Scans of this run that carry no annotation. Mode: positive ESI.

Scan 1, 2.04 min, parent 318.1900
   ProductMz    Rel. Int.
    301.2814          100
    300.2643           50
    273.2012           40
    259.1631           33
    274.2506           19
     99.0365           17
    258.2798           16
    229.1834           15
    255.8000           14
    237.1742           13
    159.1558           11
    205.1587           11
    234.2730           10
    260.2833           10
    207.2228           10
    141.1238            9
    224.1615            9
    302.0976            9
    233.2556            9
    126.0167            9
    293.1552            8
    221.2262            8
    243.1216            7
    282.0341            7
    187.2036            6
    287.3505            6
    198.8624            6
    160.1024            5

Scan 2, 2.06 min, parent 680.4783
   ProductMz    Rel. Int.
    662.8361          100
    661.9882           34
    634.8832           29
    581.6525           25
    624.5915           25
    663.5704           24
    621.2653           19
    659.2994           18
    672.4263           17
    341.0081           15
    664.4713           15
    606.1646           15
    577.1949           14
    637.2266           14
    605.1249           13
    617.2109           13
    582.4632           13
    593.4097           13
    595.0851           12
    506.7570           11
    608.4657           11
    495.5236           11
    591.0966           10
    315.3257            9
    653.6839            8
    642.3073            8
    563.2652            8
    540.3195            8

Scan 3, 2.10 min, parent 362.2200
   ProductMz    Rel. Int.
    345.3096          100
    299.2038           73
    344.2195           69
    317.1651           55
    327.2796           51
    232.2033           38
    281.2689           26
    299.9518           24
    264.7744           18
    318.0997           13
    320.1324           11
    303.2061           10
    289.1274            8
    340.9959            8
    257.2578            8
    330.6861            8
    312.6758            7
    272.0752            7
    263.2748            7
    258.2062            6
    200.8537            6
    321.2860            6
    319.3487            6
    169.2132            5
    329.8465            5
    304.3516            5
    162.9254            5
    241.1447            5

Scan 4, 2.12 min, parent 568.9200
   ProductMz    Rel. Int.
    551.3544          100
    550.4570           56
    508.9822           44
    505.5254           30
    507.3143           28
    552.3260           26
    524.2774           23
    471.1801           20
    528.1408           18
    521.3163           15
    511.1028           15
    502.2193           14
    379.3961           14
    455.3567           13
    487.4702           13
    439.2907           13
    538.4546           13
    512.1528           12
    460.2216           11
    532.9941           11
    523.3630           11
    243.0886           11
    525.0095           10
    497.0057           10
    541.6077            9
    341.2036            9
    509.9005            9
    534.8370            8

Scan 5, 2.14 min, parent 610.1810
   ProductMz    Rel. Int.
    355.0696          100
    285.0095           29
    221.0840           25
    299.0615           22
    149.0448           17
    239.0946           15
    281.0511           13
    415.0363           11
    400.9845            9
    418.9955            8
    167.0553            6
    344.9761            5

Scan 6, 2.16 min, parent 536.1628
   ProductMz    Rel. Int.
    299.0616          100
    281.0509           52
    149.0448           46
    415.0361           45
    344.9760           20
    167.0553           17
    359.0283           16
    221.0841           10
    223.0633           10
    341.0172            7
    239.0944            7

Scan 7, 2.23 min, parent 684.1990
   ProductMz    Rel. Int.
    359.0281          100
    341.0175           44
    149.0447           40
    285.0094           36
    225.0425           34
    221.0839           32
    355.0693           31
    239.0945           20
    299.0610           18
    167.0553           15
    281.0508           12
    418.9958            9
    400.9846            7
    223.0637            7
    324.9857            6

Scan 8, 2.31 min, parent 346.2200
   ProductMz    Rel. Int.
    329.2760          100
    283.1879           57
    328.2454           53
    286.1422           32
    311.3438           20
    287.1845           15
    261.0521           14
    258.8997           13
    265.3343           13
    289.2424            9
    300.7927            8
    183.1842            8
    284.0948            7
    303.1600            7
    305.2598            6
    159.1744            5
    223.1042            5
    273.1899            5
    113.0741            5
    288.1040            4

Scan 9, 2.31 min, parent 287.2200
   ProductMz    Rel. Int.
    177.0673          100
    185.1165            7
    224.9656            7
    128.9532            6
    125.0004            6
    160.9772            6
    222.9682            4
    203.1274            4

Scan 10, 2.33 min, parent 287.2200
   ProductMz    Rel. Int.
    245.1784          100
    269.3011           66
    227.2652           44
    177.1537           39
    185.1551           20
    242.9946           20
    241.9819           11
    224.9944            9
    203.2228            8
    241.1274            8
    211.2574            8
    214.9104            7
    245.8960            5
    244.1422            5
     95.1074            4
    117.0125            4
    271.2805            4
    217.2748            4

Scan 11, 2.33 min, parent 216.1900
   ProductMz    Rel. Int.
    198.1850          100
    174.9010            8
    156.9807            6
    133.0083            6
    174.9929            5
    192.9586            4
    127.9659            4
    203.1713            4

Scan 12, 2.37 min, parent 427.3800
   ProductMz    Rel. Int.
    315.3718          100
    287.3588           83
    409.4235           47
    129.1728           40
    367.2281           36
    410.2331           24
    297.1892           23
    203.0757           19
    385.0042           19
    298.2741           18
    251.2729           15
    313.2195           13
    383.2868            9
    382.2827            9
    343.2619            9
    310.9296            8
    397.2128            7
    368.1455            7
    268.1292            6
    369.1850            5
    363.7925            5
    306.2157            5
    340.2007            4
    253.0302            4

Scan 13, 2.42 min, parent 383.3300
   ProductMz    Rel. Int.
    365.3042          100
    366.1874           40
    327.1702           39
    323.1323           25
    339.0060           21
    321.0658           19
    325.3170           18
    338.0454           16
    284.9696           16
    328.2549           15
    355.4098           12
    347.1311           12
    348.3621           11
    241.2296           11
    109.1318            9
    280.2979            8
    267.1842            8
    268.1077            8
    340.1415            7
    149.1806            7
    263.2257            7
    225.7914            6
    271.2889            6
    183.1440            6
    305.3580            5
    245.3058            5
    279.1921            5
    171.0052            5

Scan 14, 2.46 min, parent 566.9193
   ProductMz    Rel. Int.
    526.1259          100
    548.7143           66
    549.5220           56
    522.2063           27
    518.0213           21
    507.1417           19
    504.0070           18
    441.2950           16
    470.2158           15
    527.3671           13
    469.3335           13
    523.2756           12
    459.2367           12
    531.4349           11
    525.1550           11
    355.3020           11
    356.9735           11
    550.3016           10
    427.2239            9
    397.3879            9
    369.2596            9
    511.5479            9
    364.4009            9
    187.0986            8
    544.0485            8
    408.4066            8
    421.1596            8
    318.7431            8

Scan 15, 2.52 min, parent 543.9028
   ProductMz    Rel. Int.
    527.3021          100
    526.4570           94
    481.4120           67
    525.5995           67
    499.3260           38
    447.0061           30
    531.9352           28
    509.4659           26
    485.4823           24
    401.2409           21
    353.2926           21
    508.1743           19
    498.3008           17
    515.8270           15
    292.7347           14
    451.7751           14
    453.7556           13
    423.3550           13
    344.4175           13
    445.1877           12
    223.2237           12
    500.0981           12
    456.7196           12
    356.4009           12
    473.0730           12
    462.2034           11
    384.3862           11
    484.3217           11

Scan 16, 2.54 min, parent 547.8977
   ProductMz    Rel. Int.
    530.3347          100
    485.5612           81
    531.3782           55
    529.4430           50
    450.4105           46
    471.4740           30
    503.4677           29
    502.4904           23
    466.4508           22
    494.5456           22
    448.1231           18
    323.3853           17
    375.3956           17
    498.5105           17
    513.5004           15
    511.0296           15
    492.8440           15
    460.5333           15
    484.2656           14
    449.3879           14
    514.2789           14
    488.4689           13
    298.2150           12
    532.1633           12
    512.7677           11
    475.5622           10
    487.2332           10
    235.2249           10

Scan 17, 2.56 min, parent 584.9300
   ProductMz    Rel. Int.
    567.4261          100
    568.3806           73
    566.5010           64
    525.0458           60
    487.3464           44
    576.4898           42
    529.7917           35
    521.5834           30
    541.3698           30
    486.6994           22
    503.5734           22
    539.6678           20
    540.5017           17
    554.9564           15
    509.3466           14
    556.2960           13
    389.1351           12
    448.9672           12
    527.7654           12
    227.2474           11
    454.9135           11
    373.2717           10
    309.3505           10
    520.2492           10
    422.4382           10
    423.1111           10
    522.5577            9
    453.7280            9

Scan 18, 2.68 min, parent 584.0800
   ProductMz    Rel. Int.
    576.1373          100
    566.3983           90
    567.3858           77
    521.5301           38
    539.4816           31
    575.2441           28
    486.3936           26
    527.6398           24
    565.3705           24
    485.5146           22
    573.0388           21
    524.1534           20
    540.5636           16
    549.9438           15
    538.5576           13
    467.5378           12
    520.6556           11
    427.0331           10
    469.3806           10
    494.4043           10
    464.4542           10
    481.5389            9
    508.2401            9
    502.4425            9
    490.1589            9
    543.1904            9
    437.3057            8
    421.4297            8

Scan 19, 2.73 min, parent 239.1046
   ProductMz    Rel. Int.
    222.2549          100
    181.1640           90
    136.1809           86
    207.2641           65
    127.1554           24
    228.2138           22
    191.8603           17
    125.1683           17

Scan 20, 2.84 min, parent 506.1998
   ProductMz    Rel. Int.
    268.1036          100
    239.1055           96
    136.0616           81
    488.9481            7
    108.0444            4
    173.9507            4

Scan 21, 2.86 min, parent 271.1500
   ProductMz    Rel. Int.
    225.2218          100
    253.2223           48
    197.1910           23
    235.2437           15
    215.0924           11
    169.1480            8
    167.1349            6
    153.1940            5
    158.1302            5
    141.1341            5

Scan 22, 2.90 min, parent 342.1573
   ProductMz    Rel. Int.
    325.1900          100
    324.3077           48
    297.2402           21
    213.0455           17
    286.1865           11
    281.1667           11
    296.3454            5
    298.2785            5
    240.2778            5
    279.3272            4
    323.3933            4

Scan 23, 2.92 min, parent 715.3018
   ProductMz    Rel. Int.
    697.6271          100
    477.3452           80
    698.5355           46
    696.8923           41
    504.4751           30
    683.6193           29
    706.3871           22
    670.5708           22
    679.8301           22
    671.6292           17
    680.6536           16
    651.6295           15
    707.1710           14
    652.6311           12
    669.6788           11
    687.9471            9
    617.6873            9
    505.4597            9
    629.9604            8
    656.5297            8
    653.7109            8
    699.5734            8
    655.7021            7
    633.6835            7
    662.5302            7
    703.6877            7
    668.9089            7
    571.3170            6

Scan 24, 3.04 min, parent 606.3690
   ProductMz    Rel. Int.
    589.5180          100
    598.0599           69
    588.6380            8
    571.5405            5

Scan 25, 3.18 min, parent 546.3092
   ProductMz    Rel. Int.
    528.4738          100
    529.5621           58
    501.5534           47
    511.5607           24
    477.5076           16
    538.2310           16
    510.6735           16
    500.3463           14
    123.1017            9
    503.5589            9
    465.3714            8
    483.5462            8
    443.5367            7
    471.1954            7
    493.7348            7
    479.4832            6
    486.4030            6
    469.3994            6
    488.4515            6
    437.9889            5
    398.8177            5
    502.4994            5
    514.6796            5
    157.1834            4
    165.2127            4
    540.6602            4

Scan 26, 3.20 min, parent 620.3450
   ProductMz    Rel. Int.
    611.8298          100
    602.5699           31
    603.5933           26
    585.5204           18
    609.5470           10
    459.3659            7
    575.6362            6

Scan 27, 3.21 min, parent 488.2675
   ProductMz    Rel. Int.
    470.4029          100
    471.3893           49
    453.5025           21
    443.4861           15
    452.4091           14
    480.5728           14
    435.2841           10
    113.0807            8
    411.3919            8
    157.0820            8
    425.3964            6
    477.2559            6
    385.2686            5
    123.1527            5
    466.2125            4
    481.8993            4
    358.3870            4
    469.2709            4

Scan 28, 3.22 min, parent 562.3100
   ProductMz    Rel. Int.
    554.0659          100
    545.5769           78
    544.5695           45
    550.9016            5

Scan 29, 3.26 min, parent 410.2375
   ProductMz    Rel. Int.
    392.4205          100
    375.2658           47
     97.0982           23
    125.1344           16
    378.4258           15
    115.0633           13
    169.1724           11
    141.1849           11
     99.1179           10
    377.4333           10
    357.3671            9
    171.2159            7
    111.1228            7
    329.2084            6
    213.1180            5

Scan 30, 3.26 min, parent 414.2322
   ProductMz    Rel. Int.
    405.4645          100
    396.3772          100
    406.4245           37
    397.3462           35
    378.4211           29
    361.4083           20
    371.3060            9
    354.3935            8
    295.1602            7
    392.6970            7
    360.3349            6
    313.3849            5
    315.3390            5
    333.2870            5
    395.4206            5
    382.4687            5
    369.3985            5
    383.1832            5
    372.1228            4
    267.2732            4
    123.1381            4

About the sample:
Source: Homo sapiens
Instrument: LTQ Orbitrap Velos
Sample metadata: method: lipidomics LC-MS/MS positive mode, HSS T3 column, LTQ Orbitrap Velos; material: primary human airway epithelial cells; time: 12 h; treatment: mock infection
Data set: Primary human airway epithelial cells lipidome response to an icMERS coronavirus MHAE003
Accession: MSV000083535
